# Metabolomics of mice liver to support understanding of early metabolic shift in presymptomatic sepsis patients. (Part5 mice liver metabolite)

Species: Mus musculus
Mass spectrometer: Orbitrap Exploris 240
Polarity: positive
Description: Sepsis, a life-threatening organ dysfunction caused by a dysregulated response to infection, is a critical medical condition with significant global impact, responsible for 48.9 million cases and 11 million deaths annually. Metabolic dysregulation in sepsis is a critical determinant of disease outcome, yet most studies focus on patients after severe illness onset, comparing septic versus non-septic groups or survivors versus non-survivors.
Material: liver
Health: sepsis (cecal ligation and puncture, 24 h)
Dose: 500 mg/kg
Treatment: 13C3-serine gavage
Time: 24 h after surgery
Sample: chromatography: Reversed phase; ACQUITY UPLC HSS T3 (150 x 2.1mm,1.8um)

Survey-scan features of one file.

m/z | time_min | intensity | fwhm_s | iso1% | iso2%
326.854 | 5.49 | 1.1e5 | 3 | 72 | -
361.198 | 5.49 | 1.0e5 | 3 | - | -
386.186 | 5.49 | 9.0e4 | 3 | - | -
239.149 | 5.50 | 2.4e5 | 3 | - | -
414.264 | 5.50 | 1.7e5 | 3 | - | -
256.175 | 5.50 | 1.6e5 | 3 | - | -
332.170 | 5.50 | 1.6e5 | 5 | - | -
161.092 | 5.50 | 1.1e5 | 3 | - | -
185.092 | 5.50 | 8.6e4 | 4 | - | -
252.159 | 5.51 | 7.3e5 | 6 | 15 | -
267.098 | 5.51 | 6.5e5 | 3 | - | -
320.175 | 5.51 | 2.5e5 | 3 | - | -
274.140 | 5.51 | 2.4e5 | 3 | - | -
288.192 | 5.51 | 2.3e5 | 3 | - | -
432.224 | 5.51 | 2.2e5 | 3 | - | -
120.044 | 5.51 | 2.1e5 | 3 | - | -
362.192 | 5.51 | 1.9e5 | 4 | - | -
130.050 | 5.51 | 8.9e4 | 3 | - | -
157.110 | 5.52 | 1.1e6 | 3 | - | -
274.061 | 5.52 | 8.0e5 | 3 | 12 | 17
484.756 | 5.52 | 6.5e5 | 3 | 46 | -
574.313 | 5.52 | 6.4e5 | 2 | - | -
664.172 | 5.52 | 6.4e5 | 3 | 33 | 25
401.185 | 5.52 | 5.2e5 | 3 | - | -
156.104 | 5.52 | 4.5e5 | 3 | - | -
137.087 | 5.52 | 4.2e5 | 3 | - | -
439.241 | 5.52 | 2.7e5 | 3 | - | -
175.134 | 5.52 | 2.5e5 | 3 | - | -
219.134 | 5.52 | 1.5e5 | 3 | - | -
459.256 | 5.52 | 1.4e5 | 3 | - | -
303.166 | 5.52 | 1.2e5 | 3 | - | -
403.186 | 5.52 | 1.0e5 | 3 | - | -
296.043 | 5.52 | 1.0e5 | 3 | - | -
291.064 | 5.52 | 9.9e4 | 3 | - | -
315.064 | 5.52 | 8.4e4 | 3 | - | -
265.079 | 5.53 | 6.7e5 | 3 | 12 | -
80.049 | 5.53 | 6.2e5 | 115 | - | -
274.212 | 5.53 | 5.0e5 | 3 | - | -
126.118 | 5.53 | 4.0e5 | 3 | - | -
231.134 | 5.53 | 2.0e5 | 3 | - | -
195.112 | 5.53 | 1.4e5 | 3 | - | -
258.089 | 5.53 | 9.2e4 | 3 | - | -
187.108 | 5.53 | 9.2e4 | 5 | - | -
273.055 | 5.53 | 8.9e4 | 3 | - | -
221.095 | 5.54 | 1.1e6 | 3 | - | -
360.213 | 5.54 | 4.3e5 | 3 | 39 | -
104.053 | 5.54 | 4.0e5 | 3 | - | -
544.769 | 5.54 | 2.2e5 | 3 | - | -
100.076 | 5.54 | 2.0e5 | 29 | - | -
276.155 | 5.54 | 2.0e5 | 3 | - | -
302.160 | 5.54 | 1.8e5 | 3 | - | -
529.832 | 5.54 | 1.6e5 | 3 | - | -
317.113 | 5.54 | 1.4e5 | 2 | - | -
298.138 | 5.54 | 1.2e5 | 3 | - | -
334.186 | 5.55 | 8.2e5 | 3 | - | -
251.106 | 5.55 | 3.1e5 | 3 | - | -
667.844 | 5.55 | 2.5e5 | 3 | 90 | -
624.817 | 5.55 | 1.2e5 | 3 | 65 | -
389.252 | 5.55 | 1.1e5 | 5 | - | -
171.113 | 5.55 | 1.0e5 | 5 | - | -
474.303 | 5.55 | 8.7e4 | 3 | - | -
307.708 | 5.56 | 9.3e5 | 3 | 33 | -
373.281 | 5.56 | 7.6e5 | 3 | 19 | -
233.150 | 5.56 | 6.6e5 | 3 | - | -
209.102 | 5.56 | 2.5e5 | 5 | - | -
215.139 | 5.56 | 2.4e5 | 7 | - | -
130.086 | 5.56 | 2.3e5 | 5 | - | -
421.256 | 5.56 | 1.7e5 | 3 | - | -
331.234 | 5.56 | 1.4e5 | 4 | - | -
134.081 | 5.56 | 1.2e5 | 3 | - | -
317.182 | 5.56 | 9.5e4 | 3 | - | -
393.135 | 5.56 | 9.2e4 | 3 | - | -
188.068 | 5.58 | 1.0e6 | 3 | - | -
149.060 | 5.58 | 7.3e5 | 3 | 10 | -
266.011 | 5.58 | 5.6e5 | 3 | - | -
375.224 | 5.58 | 5.1e5 | 3 | - | -
131.049 | 5.58 | 5.0e5 | 3 | - | -
347.193 | 5.58 | 3.2e5 | 3 | - | -
385.085 | 5.58 | 2.6e5 | 3 | - | -
208.133 | 5.58 | 2.4e5 | 5 | 14 | -
487.257 | 5.58 | 2.3e5 | 3 | 47 | -
103.054 | 5.58 | 2.1e5 | 3 | - | -
352.214 | 5.58 | 1.5e5 | 3 | - | -
107.049 | 5.58 | 1.2e5 | 3 | - | -
287.993 | 5.58 | 1.0e5 | 3 | - | -
485.308 | 5.58 | 1.0e5 | 3 | - | -
167.083 | 5.58 | 9.5e4 | 3 | - | -
383.947 | 5.58 | 8.2e4 | 3 | - | -
349.154 | 5.59 | 2.2e5 | 3 | - | -
373.256 | 5.59 | 1.8e5 | 3 | - | -
519.323 | 5.59 | 1.2e5 | 3 | 132 | -
418.753 | 5.60 | 4.9e5 | 3 | 45 | -
384.772 | 5.60 | 3.2e5 | 3 | 32 | -
361.245 | 5.60 | 1.0e5 | 3 | - | -
643.391 | 5.61 | 7.6e5 | 3 | 76 | -
429.263 | 5.61 | 5.2e5 | 3 | 67 | -
300.217 | 5.61 | 2.3e5 | 3 | - | -
417.246 | 5.61 | 1.4e5 | 3 | - | -
542.330 | 5.61 | 1.1e5 | 3 | - | -
589.642 | 5.61 | 1.1e5 | 3 | - | -
288.192 | 5.62 | 3.7e5 | 3 | - | -
222.149 | 5.62 | 2.3e5 | 4 | - | -
311.687 | 5.62 | 1.6e5 | 3 | - | -
306.112 | 5.63 | 1.1e6 | 3 | 11 | -
485.359 | 5.63 | 1.0e6 | 3 | 31 | -
118.086 | 5.63 | 9.2e5 | 82 | - | -
369.255 | 5.63 | 7.4e5 | 3 | 41 | -
302.219 | 5.63 | 4.7e5 | 3 | - | -
328.094 | 5.63 | 4.2e5 | 3 | - | -
260.160 | 5.63 | 3.8e5 | 3 | - | -
476.271 | 5.63 | 2.4e5 | 3 | 26 | -
631.792 | 5.63 | 2.4e5 | 3 | 62 | -
368.145 | 5.63 | 1.8e5 | 3 | - | -
570.325 | 5.63 | 1.7e5 | 3 | - | -
338.859 | 5.63 | 1.6e5 | 3 | 47 | -
357.866 | 5.63 | 1.4e5 | 3 | - | -
402.271 | 5.63 | 1.3e5 | 3 | - | -
376.263 | 5.63 | 1.2e5 | 3 | - | -
524.272 | 5.63 | 1.2e5 | 2 | - | -
264.159 | 5.63 | 1.1e5 | 3 | - | -
409.245 | 5.63 | 9.5e4 | 3 | - | -
425.767 | 5.63 | 8.2e4 | 3 | - | -
316.212 | 5.64 | 8.1e5 | 3 | 14 | -
203.139 | 5.64 | 2.7e5 | 3 | - | -
290.171 | 5.64 | 2.0e5 | 3 | - | -
530.264 | 5.64 | 1.6e5 | 5 | 52 | -
344.685 | 5.64 | 1.4e5 | 3 | - | -
396.875 | 5.64 | 1.4e5 | 3 | 59 | -
100.112 | 5.64 | 1.1e5 | 98 | - | -
275.100 | 5.65 | 6.3e5 | 3 | - | -
295.129 | 5.65 | 5.2e5 | 3 | 16 | -
136.076 | 5.65 | 3.1e5 | 3 | - | -
418.266 | 5.65 | 1.1e5 | 3 | - | -
236.092 | 5.65 | 9.5e4 | 3 | - | -
114.066 | 5.65 | 8.2e4 | 36 | - | -
332.170 | 5.67 | 2.9e5 | 3 | - | -
153.041 | 5.67 | 1.6e5 | 3 | - | -
465.743 | 5.67 | 1.1e5 | 3 | 48 | -
334.186 | 5.68 | 9.8e5 | 3 | 17 | -
89.060 | 5.68 | 7.9e5 | 4 | - | -
133.086 | 5.68 | 7.0e5 | 3 | 6 | -
177.112 | 5.68 | 2.9e5 | 3 | - | -
390.187 | 5.68 | 2.1e5 | 3 | - | -
549.780 | 5.68 | 1.6e5 | 3 | 41 | -
477.293 | 5.69 | 8.8e5 | 3 | 45 | -
217.105 | 5.69 | 3.3e5 | 3 | - | -
382.245 | 5.69 | 2.4e5 | 3 | - | -
241.215 | 5.69 | 1.5e5 | 3 | - | -
401.287 | 5.69 | 1.5e5 | 3 | - | -
241.116 | 5.69 | 1.0e5 | 3 | - | -
359.240 | 5.69 | 9.7e4 | 3 | - | -
251.077 | 5.70 | 7.8e5 | 3 | 15 | -
137.046 | 5.70 | 7.8e5 | 3 | - | -
377.146 | 5.70 | 5.7e5 | 3 | 14 | -
494.261 | 5.70 | 4.5e5 | 3 | 24 | -
273.059 | 5.70 | 3.1e5 | 3 | - | -
494.746 | 5.70 | 2.9e5 | 3 | - | -
292.133 | 5.70 | 2.7e5 | 3 | - | -
324.155 | 5.70 | 2.3e5 | 3 | - | -
549.234 | 5.70 | 2.1e5 | 3 | - | -
444.293 | 5.70 | 2.0e5 | 3 | - | -
659.358 | 5.70 | 1.4e5 | 3 | - | -
616.322 | 5.71 | 4.2e5 | 4 | 106 | -
382.180 | 5.71 | 1.8e5 | 4 | - | -
468.245 | 5.71 | 1.4e5 | 3 | - | -
318.191 | 5.71 | 8.7e4 | 3 | - | -
421.275 | 5.72 | 1.9e5 | 3 | 81 | -
233.149 | 5.72 | 1.6e5 | 2 | - | -
246.145 | 5.74 | 8.4e5 | 4 | 11 | -
306.197 | 5.74 | 2.4e5 | 3 | - | -
72.081 | 5.74 | 1.7e5 | 4 | - | -
229.118 | 5.74 | 1.6e5 | 3 | - | -
268.127 | 5.74 | 1.3e5 | 3 | - | -
225.121 | 5.74 | 1.3e5 | 2 | - | -
481.798 | 5.74 | 1.3e5 | 3 | - | -
286.182 | 5.74 | 1.3e5 | 3 | - | -
340.198 | 5.75 | 7.6e5 | 3 | 16 | -
69.045 | 5.75 | 5.2e5 | 19 | - | -
256.850 | 5.75 | 4.5e5 | 4 | 39 | -
413.607 | 5.75 | 3.6e5 | 3 | 69 | -
357.747 | 5.75 | 3.6e5 | 3 | 29 | -
331.234 | 5.75 | 2.2e5 | 3 | - | -
373.281 | 5.75 | 2.1e5 | 4 | - | -
317.161 | 5.75 | 1.6e5 | 3 | - | -
522.666 | 5.75 | 1.4e5 | 3 | 81 | -
619.906 | 5.75 | 1.4e5 | 3 | 80 | -
615.283 | 5.75 | 1.0e5 | 3 | - | -
315.109 | 5.75 | 9.9e4 | 4 | - | -
300.202 | 5.76 | 2.9e5 | 3 | - | -
460.217 | 5.76 | 2.0e5 | 3 | 51 | -
369.219 | 5.76 | 2.0e5 | 3 | - | -
283.175 | 5.76 | 1.7e5 | 3 | - | -
365.182 | 5.76 | 1.6e5 | 4 | - | -
281.150 | 5.77 | 3.2e5 | 3 | - | -
273.174 | 5.77 | 2.7e5 | 3 | - | -
430.230 | 5.77 | 2.3e5 | 3 | 46 | -
494.264 | 5.77 | 1.9e5 | 4 | 46 | -
372.170 | 5.77 | 1.4e5 | 3 | - | -
505.256 | 5.77 | 1.3e5 | 3 | 46 | -
638.799 | 5.77 | 1.0e5 | 3 | - | -
261.145 | 5.78 | 3.4e5 | 3 | - | -
90.055 | 5.78 | 2.8e5 | 2 | - | -
595.325 | 5.78 | 2.5e5 | 3 | 66 | -
446.272 | 5.78 | 1.9e5 | 3 | - | -
360.213 | 5.78 | 1.8e5 | 3 | - | -
545.341 | 5.78 | 1.5e5 | 3 | - | -
283.104 | 5.78 | 1.4e5 | 3 | - | -
473.308 | 5.78 | 1.3e5 | 3 | - | -
481.193 | 5.78 | 8.6e4 | 4 | 39 | -
202.107 | 5.79 | 8.0e5 | 3 | - | -
243.134 | 5.79 | 6.8e5 | 3 | - | -
242.150 | 5.79 | 5.7e5 | 3 | - | -
423.224 | 5.79 | 2.9e5 | 3 | 33 | -
184.097 | 5.79 | 2.7e5 | 3 | - | -
258.074 | 5.79 | 2.7e5 | 3 | - | -
629.670 | 5.79 | 2.6e5 | 4 | 96 | -
282.142 | 5.79 | 2.2e5 | 3 | - | -
350.153 | 5.79 | 2.1e5 | 3 | - | -
415.737 | 5.79 | 1.7e5 | 3 | - | -
598.308 | 5.79 | 1.5e5 | 2 | - | -
393.224 | 5.79 | 1.0e5 | 3 | - | -
269.159 | 5.81 | 4.7e5 | 5 | 13 | -
120.081 | 5.81 | 2.7e5 | 5 | - | -
591.300 | 5.81 | 1.0e5 | 3 | - | -
259.105 | 5.81 | 9.7e4 | 3 | - | -
425.229 | 5.81 | 9.7e4 | 3 | - | -
352.187 | 5.81 | 8.7e4 | 3 | - | -
196.097 | 5.82 | 9.6e5 | 3 | - | -
249.127 | 5.82 | 6.1e5 | 3 | - | -
179.070 | 5.82 | 2.9e5 | 3 | - | -
382.197 | 5.82 | 1.4e5 | 3 | - | -
136.076 | 5.82 | 1.1e5 | 4 | - | -
221.170 | 5.83 | 5.5e5 | 3 | 22 | -
265.122 | 5.83 | 3.5e5 | 3 | - | -
234.178 | 5.83 | 1.5e5 | 2 | - | -
368.095 | 5.83 | 1.1e5 | 3 | - | -
189.123 | 5.84 | 4.6e5 | 3 | - | -
458.309 | 5.84 | 2.6e5 | 3 | - | -
340.150 | 5.84 | 1.4e5 | 3 | - | -
143.118 | 5.84 | 1.3e5 | 2 | - | -
362.132 | 5.84 | 1.1e5 | 3 | - | -
404.193 | 5.84 | 1.0e5 | 3 | - | -
297.145 | 5.84 | 9.0e4 | 3 | - | -
409.245 | 5.84 | 9.0e4 | 3 | - | -
657.357 | 5.84 | 8.7e4 | 3 | - | -
223.108 | 5.85 | 7.1e5 | 3 | 11 | -
477.235 | 5.85 | 6.4e5 | 3 | 24 | -
659.372 | 5.85 | 4.5e5 | 3 | 31 | -
206.139 | 5.85 | 2.0e5 | 5 | - | -
247.129 | 5.85 | 2.0e5 | 3 | - | -
300.155 | 5.85 | 9.5e4 | 3 | - | -
132.102 | 5.86 | 6.5e5 | 3 | - | -
299.190 | 5.86 | 4.4e5 | 3 | 29 | -
373.244 | 5.86 | 3.8e5 | 3 | - | -
501.314 | 5.86 | 3.6e5 | 3 | 26 | -
225.121 | 5.86 | 3.0e5 | 3 | - | -
523.257 | 5.86 | 1.9e5 | 3 | 49 | -
157.134 | 5.86 | 1.8e5 | 3 | - | -
437.286 | 5.86 | 1.6e5 | 3 | - | -
553.305 | 5.86 | 1.1e5 | 3 | - | -
373.256 | 5.86 | 1.0e5 | 4 | - | -
104.071 | 5.86 | 9.6e4 | 4 | - | -
572.259 | 5.86 | 9.6e4 | 3 | 57 | -
568.809 | 5.86 | 9.1e4 | 3 | - | -
423.235 | 5.87 | 1.5e5 | 3 | - | -
401.287 | 5.87 | 1.4e5 | 3 | - | -
185.128 | 5.87 | 1.2e5 | 4 | - | -
504.647 | 5.87 | 1.1e5 | 3 | - | -
300.217 | 5.89 | 4.9e5 | 3 | - | -
290.171 | 5.89 | 3.7e5 | 3 | - | -
312.153 | 5.89 | 3.0e5 | 3 | - | -
252.109 | 5.89 | 1.3e5 | 4 | - | -
215.139 | 5.89 | 1.2e5 | 3 | - | -
256.850 | 5.90 | 6.0e5 | 3 | 49 | -
589.259 | 5.90 | 3.6e5 | 3 | 58 | -
255.132 | 5.90 | 3.0e5 | 3 | - | -
306.145 | 5.90 | 1.5e5 | 3 | - | -
547.320 | 5.90 | 8.5e4 | 3 | - | -
417.246 | 5.91 | 4.9e5 | 3 | 19 | -
364.719 | 5.91 | 2.0e5 | 3 | - | -
253.128 | 5.92 | 7.4e5 | 3 | - | -
314.716 | 5.92 | 4.0e5 | 3 | 31 | -
269.160 | 5.92 | 3.6e5 | 3 | - | -
501.754 | 5.92 | 3.1e5 | 3 | 48 | -
663.352 | 5.92 | 2.8e5 | 3 | 118 | -
281.099 | 5.92 | 2.6e5 | 3 | - | -
270.155 | 5.92 | 1.7e5 | 3 | - | -
347.192 | 5.92 | 1.1e5 | 6 | - | -
620.666 | 5.92 | 1.0e5 | 3 | 109 | -
369.175 | 5.92 | 9.3e4 | 3 | - | -
498.017 | 5.92 | 8.9e4 | 3 | - | -
350.171 | 5.93 | 2.7e5 | 3 | - | -
437.200 | 5.93 | 2.5e5 | 3 | - | -
308.197 | 5.93 | 2.2e5 | 3 | - | -
258.170 | 5.93 | 2.1e5 | 3 | - | -
482.245 | 5.93 | 1.0e5 | 5 | 60 | -
437.250 | 5.93 | 9.2e4 | 3 | - | -
300.200 | 5.93 | 8.4e4 | 3 | - | -
159.102 | 5.94 | 3.4e5 | 3 | - | -
499.251 | 5.94 | 3.1e5 | 3 | - | -
264.188 | 5.94 | 1.7e5 | 2 | - | -
360.213 | 5.94 | 1.2e5 | 3 | - | -
370.214 | 5.94 | 1.2e5 | 3 | - | -
85.065 | 5.94 | 1.1e5 | 4 | - | -
522.912 | 5.94 | 1.1e5 | 3 | 79 | -
293.191 | 5.94 | 9.8e4 | 3 | - | -
548.634 | 5.94 | 9.5e4 | 3 | 119 | -
279.137 | 5.94 | 8.8e4 | 3 | - | -
344.211 | 5.95 | 4.9e5 | 3 | 40 | -
313.122 | 5.95 | 2.5e5 | 3 | - | -
327.181 | 5.95 | 1.7e5 | 3 | - | -
645.877 | 5.95 | 1.6e5 | 3 | - | -
386.213 | 5.95 | 1.5e5 | 3 | - | -
393.225 | 5.95 | 1.4e5 | 3 | - | -
475.251 | 5.95 | 1.2e5 | 3 | - | -
278.117 | 5.95 | 1.2e5 | 3 | - | -
755.078 | 5.95 | 1.1e5 | 3 | 175 | -
388.219 | 5.95 | 1.1e5 | 3 | - | -
288.192 | 5.96 | 4.0e5 | 3 | - | -
250.093 | 5.96 | 3.5e5 | 3 | - | -
344.228 | 5.96 | 3.2e5 | 3 | - | -
526.361 | 5.96 | 2.0e5 | 3 | 74 | -
450.209 | 5.96 | 1.7e5 | 3 | 47 | -
310.174 | 5.96 | 1.6e5 | 3 | - | -
199.144 | 5.96 | 1.3e5 | 3 | - | -
540.179 | 5.96 | 8.4e4 | 3 | - | -
336.203 | 5.98 | 6.1e5 | 3 | - | -
350.217 | 5.98 | 4.5e5 | 3 | 44 | -
351.693 | 5.98 | 2.9e5 | 3 | - | -
524.822 | 5.98 | 2.5e5 | 3 | 57 | -
361.198 | 5.98 | 2.3e5 | 3 | - | -
680.292 | 5.98 | 1.8e5 | 3 | - | -
425.251 | 5.98 | 1.5e5 | 2 | - | -
717.877 | 5.98 | 1.2e5 | 3 | - | -
717.626 | 5.98 | 1.0e5 | 3 | 119 | -
831.421 | 5.98 | 8.9e4 | 4 | 45 | -
701.438 | 5.99 | 5.4e5 | 3 | 72 | -
485.934 | 5.99 | 2.1e5 | 3 | - | -
708.372 | 5.99 | 2.0e5 | 3 | 103 | -
183.149 | 5.99 | 1.7e5 | 3 | - | -
165.112 | 5.99 | 1.6e5 | 4 | - | -
283.126 | 5.99 | 1.2e5 | 3 | - | -
473.572 | 5.99 | 1.1e5 | 3 | 68 | -
103.075 | 5.99 | 8.3e4 | 4 | - | -
225.121 | 6.00 | 1.0e6 | 3 | - | -
233.149 | 6.00 | 8.8e5 | 3 | - | -
254.094 | 6.00 | 6.2e5 | 3 | - | -
603.829 | 6.00 | 3.8e5 | 3 | 58 | -
790.878 | 6.00 | 3.0e5 | 3 | 76 | -
256.091 | 6.00 | 2.2e5 | 2 | - | -
658.341 | 6.00 | 2.1e5 | 2 | 83 | -
517.305 | 6.00 | 1.8e5 | 3 | - | -
255.131 | 6.00 | 1.8e5 | 3 | - | -
501.303 | 6.00 | 1.6e5 | 3 | - | -
381.225 | 6.00 | 1.5e5 | 3 | - | -
643.360 | 6.00 | 1.3e5 | 2 | - | -
689.364 | 6.00 | 1.3e5 | 3 | 77 | -
531.782 | 6.00 | 1.0e5 | 3 | 46 | -
767.649 | 6.00 | 9.5e4 | 3 | 92 | -
429.243 | 6.00 | 8.9e4 | 3 | - | -
256.175 | 6.01 | 7.6e5 | 3 | - | -
133.086 | 6.01 | 5.6e5 | 3 | - | -
462.238 | 6.01 | 4.0e5 | 3 | - | -
409.172 | 6.01 | 2.4e5 | 3 | - | -
261.131 | 6.01 | 2.0e5 | 3 | - | -
195.113 | 6.01 | 1.5e5 | 3 | - | -
177.112 | 6.01 | 1.4e5 | 4 | - | -
359.543 | 6.02 | 5.0e5 | 3 | 55 | -
475.265 | 6.02 | 4.2e5 | 3 | 51 | -
267.134 | 6.02 | 2.7e5 | 3 | - | -
490.282 | 6.02 | 1.8e5 | 3 | - | -
359.229 | 6.02 | 1.4e5 | 3 | - | -
565.769 | 6.02 | 1.3e5 | 3 | - | -
735.635 | 6.02 | 1.1e5 | 3 | - | -
201.123 | 6.02 | 1.1e5 | 3 | - | -
317.179 | 6.02 | 1.1e5 | 6 | - | -
302.207 | 6.03 | 6.5e5 | 3 | - | -
373.245 | 6.03 | 4.2e5 | 3 | - | -
351.243 | 6.03 | 2.3e5 | 4 | 85 | -
213.160 | 6.03 | 2.2e5 | 4 | - | -
324.189 | 6.03 | 1.1e5 | 3 | - | -
719.383 | 6.03 | 9.5e4 | 3 | - | -
401.287 | 6.03 | 8.7e4 | 3 | - | -
434.249 | 6.04 | 3.6e5 | 3 | 51 | -
584.206 | 6.04 | 3.4e5 | 3 | - | -
470.633 | 6.04 | 2.6e5 | 3 | 73 | -
450.217 | 6.04 | 2.5e5 | 3 | - | -
705.446 | 6.04 | 2.5e5 | 3 | 74 | -
375.187 | 6.04 | 9.6e4 | 5 | - | -
114.066 | 6.04 | 8.6e4 | 55 | - | -
388.232 | 6.05 | 8.4e5 | 3 | 55 | -
491.640 | 6.05 | 4.8e5 | 3 | 84 | -
368.703 | 6.05 | 4.3e5 | 3 | 37 | -
313.186 | 6.05 | 3.4e5 | 5 | 14 | -
296.158 | 6.05 | 2.4e5 | 3 | - | -
257.093 | 6.05 | 1.9e5 | 3 | - | -
472.633 | 6.05 | 1.6e5 | 3 | - | -
104.053 | 6.05 | 1.5e5 | 3 | - | -
330.212 | 6.05 | 1.4e5 | 5 | - | -
736.957 | 6.05 | 1.3e5 | 3 | 58 | -
